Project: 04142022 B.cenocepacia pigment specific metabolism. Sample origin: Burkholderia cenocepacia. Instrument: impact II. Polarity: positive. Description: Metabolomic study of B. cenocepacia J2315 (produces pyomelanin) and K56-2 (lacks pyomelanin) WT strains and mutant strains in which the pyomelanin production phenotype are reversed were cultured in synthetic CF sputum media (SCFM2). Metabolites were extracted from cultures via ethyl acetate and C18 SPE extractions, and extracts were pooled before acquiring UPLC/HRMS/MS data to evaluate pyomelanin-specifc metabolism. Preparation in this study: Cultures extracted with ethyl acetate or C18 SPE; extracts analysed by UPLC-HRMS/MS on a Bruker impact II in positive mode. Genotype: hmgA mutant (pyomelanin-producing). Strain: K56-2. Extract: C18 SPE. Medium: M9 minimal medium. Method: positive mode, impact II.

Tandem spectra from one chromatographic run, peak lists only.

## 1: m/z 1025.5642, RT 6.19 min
199.1436 4.1, 245.1130 9.4, 342.1806 13.7, 355.1604 5.2, 356.1464 3.2, 373.1713 3.5, 427.2700 4.0, 455.2650 17.9, 456.2675 4.9, 472.2921 5.6, 486.2716 5.3, 555.3306 5.4, 583.3239 36.3, 584.3273 12.5, 653.4016 3.1, 682.3935 4.6, 781.4607 8.3, 782.4636 3.7, 827.4294 36.0, 828.4323 17.0, 829.4344 4.3, 1025.5658 100.0

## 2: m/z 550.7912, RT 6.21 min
70.0650 29.9, 72.0806 3.1, 133.0604 5.0, 136.0753 16.3, 155.0812 11.3, 183.1485 12.0, 213.0864 7.9, 217.1331 9.0, 230.1127 100.0, 231.1156 10.3, 235.1434 11.4, 240.1701 3.8, 245.1282 7.9, 252.1335 6.9, 263.1383 10.4, 337.2230 12.4, 365.2179 5.8, 419.7253 6.7, 420.2283 3.2, 507.2601 3.9, 550.7911 7.3

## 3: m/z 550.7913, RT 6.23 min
70.0650 32.0, 133.0603 4.8, 136.0752 17.6, 155.0811 13.3, 183.1487 13.6, 213.0867 8.6, 217.1327 10.0, 230.1128 100.0, 231.1161 10.0, 235.1437 12.1, 240.1698 4.3, 245.1279 9.3, 252.1335 7.9, 263.1383 10.8, 337.2228 15.2, 365.2181 6.4, 399.2028 3.0, 419.7256 7.2, 507.2597 3.5, 550.7906 6.7

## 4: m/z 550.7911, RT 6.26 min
70.0649 25.2, 133.0606 4.4, 136.0752 15.6, 155.0811 10.5, 183.1487 10.7, 213.0867 8.5, 217.1333 8.7, 230.1130 100.0, 231.1160 11.0, 235.1437 11.3, 240.1702 3.3, 245.1279 8.2, 252.1334 6.9, 263.1386 11.5, 337.2230 13.8, 365.2183 6.4, 419.7259 9.6, 420.2274 4.1, 507.2593 4.0, 550.7913 7.6

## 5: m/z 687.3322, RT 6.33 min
70.0649 26.1, 120.0802 3.0, 167.0811 7.4, 183.1501 4.9, 184.1078 3.8, 189.0859 3.8, 212.1024 16.3, 217.0808 16.9, 229.1542 100.0, 230.1139 3.3, 230.1573 12.0, 275.1966 10.2, 288.1181 9.1, 309.1441 4.6, 314.1487 3.2, 440.2506 24.6, 441.2531 5.4, 534.2186 6.7, 619.2713 3.3, 678.3267 4.1, 678.8218 4.7, 687.3320 55.0

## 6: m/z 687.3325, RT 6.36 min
70.0649 29.2, 86.0963 4.8, 167.0811 6.4, 183.1486 4.4, 184.1085 3.4, 185.0920 4.1, 189.0874 4.5, 212.1023 16.1, 217.0815 17.8, 229.1540 100.0, 230.1576 12.2, 275.1960 4.8, 288.1188 10.1, 309.1449 4.6, 440.2504 22.5, 441.2539 5.5, 534.2197 6.0, 619.2690 4.7, 678.3242 3.5, 678.8193 5.9, 679.3182 4.4, 687.3314 46.1

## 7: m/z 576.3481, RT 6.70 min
68.0497 3.1, 114.0549 17.7, 127.1114 4.7, 130.0498 4.4, 131.0814 24.9, 159.0761 24.5, 177.0867 29.8, 274.1644 13.5, 275.1965 7.9, 303.1912 100.0, 304.1941 14.0

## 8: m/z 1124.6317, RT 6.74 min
199.1443 2.9, 296.1965 2.1, 342.1811 9.8, 344.1815 11.5, 454.2299 3.6, 455.2259 2.2, 455.2650 10.6, 456.2699 2.9, 472.2396 6.1, 472.2919 3.2, 486.2722 2.4, 555.3316 2.8, 583.3243 28.8, 584.3278 8.2, 653.4033 3.2, 682.3940 2.9, 781.4606 13.5, 782.4639 6.1, 926.4972 31.6, 927.4999 17.0, 928.5029 4.5, 1124.6332 100.0

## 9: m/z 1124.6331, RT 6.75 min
199.1437 3.0, 296.1971 2.6, 342.1806 9.1, 344.1815 12.2, 345.1860 2.3, 454.2294 3.8, 455.2653 9.8, 456.2669 2.4, 472.2402 6.8, 472.2930 3.2, 486.2715 2.3, 555.3309 2.3, 583.3245 27.7, 584.3271 8.3, 653.4031 3.5, 682.3939 3.1, 781.4599 13.0, 782.4644 6.4, 926.4972 33.2, 927.4995 16.2, 928.5015 4.4, 1124.6329 100.0

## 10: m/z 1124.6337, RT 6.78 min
199.1431 2.4, 296.1966 2.0, 342.1810 8.4, 344.1813 9.9, 345.1841 2.1, 454.2278 3.1, 455.2224 2.2, 455.2655 9.4, 456.2680 3.0, 472.2406 5.5, 472.2911 2.8, 555.3290 2.3, 583.3240 23.5, 584.3260 7.0, 653.4012 3.4, 682.3930 2.5, 781.4600 11.7, 782.4642 4.7, 926.4958 29.9, 927.4979 14.9, 928.4996 4.1, 1124.6334 100.0

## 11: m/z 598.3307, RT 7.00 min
251.1739 3.3, 296.1465 11.1, 297.1778 4.4, 325.1732 100.0, 326.1761 13.6

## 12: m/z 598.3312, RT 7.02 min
152.0315 3.3, 251.1722 3.5, 296.1468 10.6, 297.1774 3.9, 325.1732 100.0, 326.1765 12.5

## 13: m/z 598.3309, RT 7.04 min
296.1475 10.1, 297.1796 3.4, 325.1733 100.0, 326.1770 12.8

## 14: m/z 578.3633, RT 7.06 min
114.0548 18.1, 127.1116 5.8, 131.0812 24.0, 150.0759 9.9, 159.0761 24.6, 177.0867 30.2, 274.1647 4.6, 276.1802 15.3, 303.1910 100.0, 304.1943 18.3

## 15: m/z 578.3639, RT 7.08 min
114.0548 19.3, 127.1116 5.7, 131.0814 26.1, 150.0759 12.5, 159.0763 25.6, 177.0869 29.8, 276.1802 18.2, 303.1911 100.0, 304.1943 16.5

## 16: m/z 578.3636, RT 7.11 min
114.0546 18.5, 127.1115 5.8, 131.0813 25.9, 150.0758 13.7, 159.0761 24.6, 177.0867 31.3, 275.1965 3.1, 276.1804 19.7, 303.1908 100.0, 304.1940 16.8

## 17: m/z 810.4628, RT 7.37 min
70.0648 3.8, 200.1391 3.9, 263.1385 24.0, 264.1432 3.6, 360.1915 100.0, 361.1949 21.8, 459.2600 3.3, 810.4620 20.0

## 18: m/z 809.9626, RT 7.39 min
200.1392 3.8, 263.1386 23.5, 264.1416 3.1, 360.1915 100.0, 361.1947 18.6, 809.9618 23.2

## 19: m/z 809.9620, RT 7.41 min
70.0653 3.0, 200.1383 3.8, 263.1391 21.5, 360.1918 100.0, 361.1946 19.6, 459.2606 3.7, 809.9620 19.6

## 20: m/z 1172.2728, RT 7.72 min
217.1344 1.8, 302.1529 2.0, 328.1625 1.5, 363.1868 2.1, 387.2432 1.7, 415.2399 2.1, 519.2864 2.6, 620.3370 3.1, 1166.2697 1.6, 1166.5995 2.6, 1172.2742 100.0

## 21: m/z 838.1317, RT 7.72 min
70.0649 6.3, 148.0595 4.6, 226.1190 5.3, 245.1130 100.0, 246.1170 9.6, 340.1620 5.7, 342.1807 8.0, 455.2656 4.7, 583.3252 10.8, 653.3590 11.2, 827.4253 6.1, 838.1320 68.6

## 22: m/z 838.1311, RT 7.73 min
70.0652 10.8, 86.0970 4.7, 101.0708 4.3, 245.1128 100.0, 246.1156 10.7, 340.1618 7.5, 342.1804 8.1, 453.2437 6.7, 583.3220 9.8, 653.3627 8.7, 827.4268 7.1, 838.1337 65.5

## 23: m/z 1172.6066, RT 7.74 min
302.1537 2.0, 363.1883 1.9, 415.2376 1.8, 519.2878 2.9, 620.3369 3.2, 1166.2667 1.9, 1166.5922 2.1, 1172.6078 100.0

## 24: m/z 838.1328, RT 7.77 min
70.0663 4.7, 101.0706 3.2, 169.1336 3.3, 226.1179 4.3, 245.1130 100.0, 246.1165 13.7, 340.1632 5.5, 342.1812 6.7, 453.2465 5.1, 583.3215 7.7, 653.3615 10.1, 827.4263 5.6, 838.1326 62.5

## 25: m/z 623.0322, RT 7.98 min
125.9909 9.5, 269.9373 12.6, 274.9319 11.4, 289.9431 16.8, 290.9272 10.9, 309.9526 8.9, 311.9480 10.0, 329.9589 8.6, 331.9543 24.1, 351.9597 19.9, 353.9538 10.0, 393.9695 41.4, 413.9777 26.9, 415.9722 21.3, 455.9881 28.7, 457.9830 9.4, 475.9933 29.7, 477.9887 41.3, 540.0068 85.5, 541.0114 8.7, 558.0179 31.5, 623.0311 100.0

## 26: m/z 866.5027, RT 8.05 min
70.0649 4.7, 197.1276 3.1, 200.1395 5.9, 228.1334 4.1, 245.1290 5.1, 279.1693 3.9, 342.1797 6.1, 344.1809 7.6, 376.2242 8.0, 473.2760 100.0, 474.2795 31.9, 475.2834 4.7, 572.3460 5.1, 866.5016 50.0

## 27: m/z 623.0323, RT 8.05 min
125.9913 10.6, 269.9365 10.3, 289.9433 21.7, 290.9291 11.0, 292.9254 9.3, 311.9475 8.0, 329.9563 8.8, 331.9539 27.2, 351.9603 18.8, 353.9548 8.2, 373.9652 7.6, 393.9701 40.9, 413.9771 21.7, 415.9724 17.2, 455.9876 28.0, 457.9841 9.3, 475.9933 30.1, 477.9898 38.2, 540.0060 75.8, 541.0103 10.8, 558.0169 23.6, 623.0319 100.0

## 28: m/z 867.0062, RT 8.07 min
70.0658 4.5, 120.0804 3.0, 200.1375 4.8, 228.1343 4.5, 308.1960 4.7, 342.1807 6.7, 344.1814 5.0, 360.1920 4.1, 376.2232 10.8, 473.2750 100.0, 474.2780 25.6, 475.2860 4.9, 867.0042 51.4

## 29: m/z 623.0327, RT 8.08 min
269.9367 13.2, 274.9330 8.3, 289.9442 17.2, 290.9266 8.6, 291.9377 9.9, 329.9595 8.6, 331.9533 23.0, 333.9496 8.5, 351.9590 16.0, 353.9554 9.0, 373.9644 8.2, 393.9706 43.1, 413.9779 25.7, 415.9728 23.7, 455.9869 27.2, 457.9815 9.7, 475.9944 28.4, 477.9889 47.1, 540.0058 76.9, 541.0079 10.2, 558.0164 27.2, 623.0298 100.0

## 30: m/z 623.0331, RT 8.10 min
125.9908 12.1, 269.9363 14.7, 287.9466 9.0, 289.9414 19.4, 290.9256 11.7, 291.9381 11.3, 331.9527 27.9, 333.9484 10.5, 351.9589 14.7, 353.9555 9.6, 373.9629 10.2, 393.9698 34.9, 413.9768 22.6, 415.9727 23.5, 455.9870 35.1, 457.9845 9.2, 475.9942 32.8, 477.9875 41.6, 540.0063 95.7, 541.0095 12.0, 558.0152 28.5, 623.0321 100.0

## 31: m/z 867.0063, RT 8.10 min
70.0653 7.3, 200.1390 5.0, 342.1812 7.6, 376.2237 10.2, 473.2755 100.0, 474.2791 27.9, 475.2829 5.9, 572.3439 5.3, 867.0046 61.9

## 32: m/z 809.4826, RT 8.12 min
70.0648 8.5, 72.0803 4.6, 120.0799 5.4, 342.1808 6.1, 376.2236 10.3, 473.2758 100.0, 474.2793 24.3, 809.4825 51.3

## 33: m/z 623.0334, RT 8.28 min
125.9917 14.3, 269.9373 11.1, 274.9325 9.5, 287.9471 9.4, 289.9420 13.8, 290.9268 14.8, 329.9562 12.5, 331.9540 25.8, 351.9600 18.2, 373.9648 9.1, 393.9708 42.7, 395.9680 8.4, 413.9763 26.9, 415.9717 21.9, 455.9877 24.9, 457.9827 9.2, 475.9920 33.3, 477.9898 42.2, 540.0056 78.0, 541.0104 10.9, 558.0161 32.6, 623.0307 100.0

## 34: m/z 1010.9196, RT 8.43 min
86.0971 2.6, 129.1016 5.8, 147.0763 8.6, 242.1874 2.2, 260.1600 6.6, 501.3388 2.1, 533.8345 2.2, 1010.9185 100.0

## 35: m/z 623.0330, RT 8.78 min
125.9917 12.6, 267.9414 8.9, 269.9374 14.3, 287.9476 8.3, 289.9427 18.5, 291.9400 12.4, 331.9537 22.3, 333.9484 9.9, 351.9601 18.3, 353.9544 9.7, 393.9715 43.9, 395.9661 9.0, 413.9777 20.8, 415.9731 21.2, 455.9880 28.5, 457.9830 8.6, 475.9942 37.6, 477.9893 44.1, 540.0065 80.2, 541.0065 9.1, 558.0167 31.8, 623.0309 100.0

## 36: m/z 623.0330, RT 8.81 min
125.9917 8.4, 269.9375 12.2, 289.9429 13.9, 290.9269 9.7, 291.9378 7.9, 309.9526 6.9, 311.9475 7.7, 329.9572 6.8, 331.9536 18.9, 351.9604 17.9, 353.9559 7.4, 393.9713 36.6, 413.9769 19.4, 415.9730 17.7, 455.9882 23.4, 457.9828 8.0, 475.9952 29.8, 477.9892 37.5, 540.0058 77.0, 541.0122 8.8, 558.0170 27.4, 623.0310 100.0

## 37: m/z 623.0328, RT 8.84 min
125.9917 14.4, 269.9373 15.8, 289.9452 18.0, 290.9267 10.2, 311.9467 9.9, 329.9570 10.0, 331.9535 29.7, 333.9492 9.9, 351.9584 21.9, 353.9554 11.9, 373.9650 7.8, 393.9702 38.9, 413.9763 22.1, 415.9724 19.9, 455.9870 24.7, 457.9835 9.5, 475.9940 33.0, 477.9905 47.5, 540.0065 69.7, 541.0087 8.5, 558.0183 31.4, 623.0323 100.0

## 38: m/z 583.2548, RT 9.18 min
251.1186 7.6, 280.1443 12.8, 281.1479 2.4, 301.1203 2.6, 304.1178 18.0, 305.1212 3.5, 306.1595 3.3, 307.1674 2.2, 319.1293 5.5, 342.1627 1.5, 343.1292 3.6, 356.1764 3.3, 374.1514 3.8, 387.1576 2.3, 402.1807 11.0, 403.1873 4.4, 568.2324 6.5, 569.2316 2.0, 583.2534 100.0

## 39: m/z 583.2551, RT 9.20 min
251.1178 8.3, 278.1300 2.2, 280.1443 12.0, 281.1475 2.8, 301.1213 1.6, 304.1180 19.1, 305.1215 3.5, 306.1584 3.8, 307.1674 1.7, 319.1295 6.3, 320.1347 1.9, 343.1296 6.2, 356.1759 2.6, 374.1507 3.5, 387.1584 1.9, 402.1812 11.4, 403.1851 4.6, 509.2202 1.5, 555.2612 1.5, 568.2336 6.1, 569.2374 1.9, 583.2542 100.0

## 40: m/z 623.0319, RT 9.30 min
125.9916 11.0, 269.9373 7.1, 289.9442 13.4, 290.9293 11.5, 291.9387 7.9, 296.1929 8.7, 331.9533 19.8, 333.9513 8.2, 351.9604 13.9, 353.9549 8.9, 393.9704 34.5, 395.9648 7.7, 413.9771 20.4, 415.9722 17.1, 455.9890 26.0, 457.9829 6.9, 475.9938 30.5, 477.9895 44.5, 540.0074 75.1, 558.0162 26.8, 621.4174 69.9, 623.0316 100.0

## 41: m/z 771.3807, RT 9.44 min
376.2589 7.3, 398.2412 88.4, 399.2446 7.0, 583.2537 100.0, 583.7556 30.8, 584.2581 30.6, 584.7581 3.0, 585.2585 4.3

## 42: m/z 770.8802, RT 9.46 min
376.2596 10.0, 377.2607 4.9, 393.2832 3.8, 398.2414 61.2, 399.2446 5.5, 583.2539 100.0, 583.7540 33.0, 584.2562 30.8, 584.7610 4.1, 585.2616 4.6

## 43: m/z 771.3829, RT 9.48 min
376.2606 5.1, 398.2413 76.5, 399.2458 5.9, 583.2539 100.0, 583.7548 37.2, 584.2567 34.6, 584.7574 4.9, 585.2610 5.3

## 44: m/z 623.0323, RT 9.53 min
125.9915 8.9, 269.9367 14.3, 289.9427 18.8, 290.9278 11.0, 291.9372 9.3, 311.9468 8.1, 331.9526 23.2, 333.9492 7.4, 351.9611 13.7, 353.9537 9.2, 373.9637 9.0, 393.9699 43.8, 413.9761 24.2, 415.9732 19.4, 455.9877 26.5, 457.9850 9.0, 475.9937 30.6, 477.9887 44.8, 540.0057 73.7, 541.0077 10.7, 558.0161 28.1, 623.0300 100.0

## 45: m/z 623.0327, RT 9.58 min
125.9914 13.0, 269.9371 11.5, 289.9432 20.3, 290.9277 13.2, 291.9419 10.8, 309.9510 8.7, 329.9581 10.4, 331.9545 26.3, 333.9494 10.0, 351.9608 18.7, 353.9559 10.0, 393.9710 41.2, 413.9769 28.6, 415.9738 21.4, 455.9883 29.7, 457.9839 9.0, 475.9931 30.9, 477.9897 37.7, 540.0066 73.3, 541.0109 8.5, 558.0184 32.2, 623.0308 100.0

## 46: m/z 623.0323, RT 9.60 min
125.9913 14.2, 269.9361 13.5, 289.9427 21.0, 290.9272 14.8, 291.9386 12.0, 329.9586 10.4, 331.9536 27.5, 349.9644 11.5, 351.9606 21.1, 373.9649 9.1, 393.9701 49.3, 395.9640 9.8, 413.9767 27.8, 415.9725 21.9, 455.9880 32.7, 457.9840 12.7, 475.9941 36.4, 477.9899 46.3, 540.0062 93.2, 541.0121 10.9, 558.0179 37.6, 623.0320 100.0

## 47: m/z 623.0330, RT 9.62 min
125.9914 10.4, 186.9634 8.3, 269.9367 9.3, 274.9331 8.2, 289.9426 18.7, 290.9270 9.9, 291.9414 9.6, 329.9587 8.6, 331.9533 25.1, 351.9610 17.5, 353.9577 8.4, 373.9663 8.5, 393.9700 40.2, 413.9779 20.5, 415.9731 15.7, 455.9871 24.3, 475.9945 32.3, 477.9899 35.2, 540.0060 71.8, 541.0088 8.7, 558.0167 31.5, 623.0319 100.0

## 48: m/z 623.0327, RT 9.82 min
125.9916 10.3, 269.9373 13.2, 287.9465 9.4, 289.9427 16.6, 290.9286 8.6, 291.9377 8.3, 309.9531 7.3, 311.9475 8.5, 329.9576 8.2, 331.9539 22.4, 333.9487 9.5, 351.9588 17.3, 393.9713 38.4, 413.9777 24.9, 415.9738 19.0, 455.9896 27.1, 475.9939 30.4, 477.9899 45.8, 540.0068 65.4, 541.0087 11.8, 558.0164 25.9, 623.0322 100.0

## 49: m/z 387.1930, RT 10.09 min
83.0493 14.2, 175.0155 100.0, 176.0199 5.5, 231.0795 7.7, 275.0683 6.5, 331.1304 44.6, 387.1921 31.9

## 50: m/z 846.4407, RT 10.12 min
119.0856 100.0, 120.0891 7.9, 129.0550 4.8, 135.0805 33.1, 136.0833 3.3, 147.0654 4.6, 281.1384 9.1, 415.2115 52.6, 416.2151 12.2, 432.2373 21.0, 433.2407 5.7, 437.1931 54.2

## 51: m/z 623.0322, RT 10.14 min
125.9910 13.0, 269.9368 12.4, 274.9331 10.5, 287.9481 9.6, 289.9433 16.1, 290.9279 13.4, 291.9389 13.0, 311.9495 12.4, 329.9577 10.4, 331.9541 32.6, 351.9608 18.9, 353.9568 10.6, 393.9701 48.7, 413.9771 26.1, 415.9733 22.5, 455.9871 22.9, 457.9859 9.9, 475.9944 35.3, 477.9893 48.5, 540.0068 77.1, 558.0164 29.8, 623.0318 100.0

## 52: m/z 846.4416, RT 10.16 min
119.0856 100.0, 120.0891 7.9, 129.0544 4.5, 135.0805 34.9, 136.0834 3.7, 147.0653 6.0, 281.1382 10.6, 415.2108 49.9, 416.2133 13.6, 432.2378 21.7, 433.2411 4.8, 437.1929 55.5

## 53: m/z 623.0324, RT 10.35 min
125.9909 10.8, 269.9382 11.2, 274.9326 8.7, 289.9433 16.4, 290.9268 10.0, 291.9387 12.4, 311.9471 10.1, 331.9540 30.6, 351.9597 18.1, 353.9557 10.9, 373.9621 8.8, 393.9701 50.3, 413.9769 28.2, 415.9719 22.5, 455.9872 26.0, 457.9841 10.1, 475.9926 39.5, 477.9895 50.1, 540.0057 85.5, 541.0065 9.1, 558.0170 31.6, 623.0313 100.0

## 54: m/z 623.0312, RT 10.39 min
125.9917 10.8, 269.9384 10.8, 287.9480 8.3, 289.9438 14.6, 290.9286 8.8, 291.9367 10.6, 329.9572 8.4, 331.9543 27.6, 333.9493 10.4, 351.9599 17.3, 373.9646 8.9, 393.9699 48.0, 413.9775 24.7, 415.9724 22.0, 455.9879 30.8, 457.9827 11.5, 475.9943 30.6, 477.9897 45.0, 540.0062 83.9, 541.0102 8.8, 558.0188 28.8, 623.0308 100.0

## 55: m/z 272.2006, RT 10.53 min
99.0915 1.1, 115.0390 3.7, 159.0680 23.1, 160.0730 3.4, 168.0804 1.4, 171.1011 3.9, 172.0753 12.0, 173.0805 4.0, 184.0756 12.2, 185.0828 9.8, 186.0896 3.8, 270.1851 29.7, 272.2006 100.0

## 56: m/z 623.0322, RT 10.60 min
125.9913 10.3, 269.9378 10.1, 274.9309 9.0, 289.9442 18.9, 290.9275 8.3, 291.9376 11.4, 311.9474 11.1, 329.9569 8.7, 331.9548 22.2, 333.9506 8.3, 351.9590 15.7, 373.9648 7.2, 393.9700 43.4, 413.9768 31.3, 415.9737 20.7, 455.9868 22.1, 475.9936 29.3, 477.9890 45.4, 540.0059 79.5, 541.0103 9.1, 558.0155 26.6, 623.0307 100.0

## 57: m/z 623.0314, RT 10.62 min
125.9917 8.0, 269.9376 13.8, 289.9421 13.5, 290.9259 9.3, 291.9404 6.6, 311.9463 8.1, 329.9568 7.1, 331.9520 22.5, 333.9479 7.5, 351.9579 14.9, 353.9557 6.8, 373.9606 7.2, 393.9709 25.9, 413.9782 21.4, 415.9717 20.3, 455.9865 23.4, 475.9948 23.6, 477.9891 37.2, 540.0054 76.3, 541.0065 10.0, 558.0164 24.1, 623.0308 100.0

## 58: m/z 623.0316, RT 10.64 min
125.9914 10.5, 269.9373 11.3, 289.9439 15.8, 290.9270 10.0, 291.9388 8.2, 311.9470 8.2, 329.9584 8.9, 331.9526 25.1, 333.9502 8.0, 351.9593 15.4, 353.9579 9.4, 373.9658 9.5, 393.9711 39.8, 413.9765 25.0, 415.9733 16.6, 455.9857 25.1, 457.9829 9.1, 475.9936 29.9, 477.9890 37.4, 540.0065 74.7, 558.0155 24.0, 623.0305 100.0

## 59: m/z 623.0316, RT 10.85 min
125.9913 12.3, 269.9369 14.8, 274.9317 10.0, 281.0996 10.1, 289.9429 17.3, 290.9261 13.5, 291.9383 12.1, 309.9535 9.7, 331.9543 24.0, 351.9586 17.3, 353.9569 10.8, 393.9702 43.5, 413.9760 25.0, 415.9722 21.1, 455.9876 28.0, 457.9845 9.5, 475.9925 30.8, 477.9886 48.0, 540.0055 86.8, 541.0110 13.2, 558.0150 31.2, 623.0314 100.0

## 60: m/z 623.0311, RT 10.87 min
125.9918 9.3, 229.9217 6.5, 269.9367 10.1, 274.9319 6.9, 281.0988 10.5, 289.9428 14.3, 290.9285 10.5, 291.9394 8.3, 311.9470 7.2, 329.9575 9.3, 331.9540 19.6, 351.9605 12.3, 367.1368 8.4, 393.9713 37.9, 413.9765 18.5, 415.9732 17.8, 455.9866 22.2, 475.9935 29.2, 477.9890 34.8, 540.0069 69.9, 558.0166 26.7, 623.0311 100.0

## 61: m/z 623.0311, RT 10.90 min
125.9906 11.7, 269.9379 12.4, 281.0990 13.2, 289.9427 15.7, 290.9289 8.8, 291.9385 9.3, 329.9576 8.8, 331.9534 25.9, 333.9482 9.1, 351.9596 14.4, 353.9549 8.9, 367.1362 10.7, 393.9700 39.7, 413.9768 28.3, 415.9724 22.4, 455.9871 27.1, 457.9832 9.3, 475.9940 30.8, 477.9895 41.7, 540.0054 69.8, 558.0175 30.1, 623.0309 100.0

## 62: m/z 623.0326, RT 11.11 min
125.9918 13.4, 269.9356 11.2, 281.0984 22.4, 287.9472 8.0, 289.9424 15.7, 290.9275 10.0, 291.9386 8.8, 331.9532 21.0, 333.9503 8.6, 351.9583 16.6, 353.9550 9.0, 367.1357 13.5, 393.9702 38.1, 413.9759 22.5, 415.9734 18.8, 455.9873 26.1, 457.9838 8.6, 475.9937 26.0, 477.9893 35.6, 540.0062 76.2, 558.0163 23.7, 623.0305 100.0

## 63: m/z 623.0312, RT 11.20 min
125.9915 7.3, 229.9221 6.0, 269.9356 9.2, 289.9442 17.1, 290.9268 7.1, 291.9381 8.8, 311.9470 6.4, 331.9535 19.0, 333.9504 8.8, 351.9595 14.0, 353.9561 7.0, 393.9705 32.4, 413.9767 22.4, 415.9721 19.4, 455.9870 23.2, 457.9844 8.0, 475.9934 28.0, 477.9897 36.4, 540.0063 72.2, 541.0129 8.3, 558.0163 26.7, 623.0312 100.0
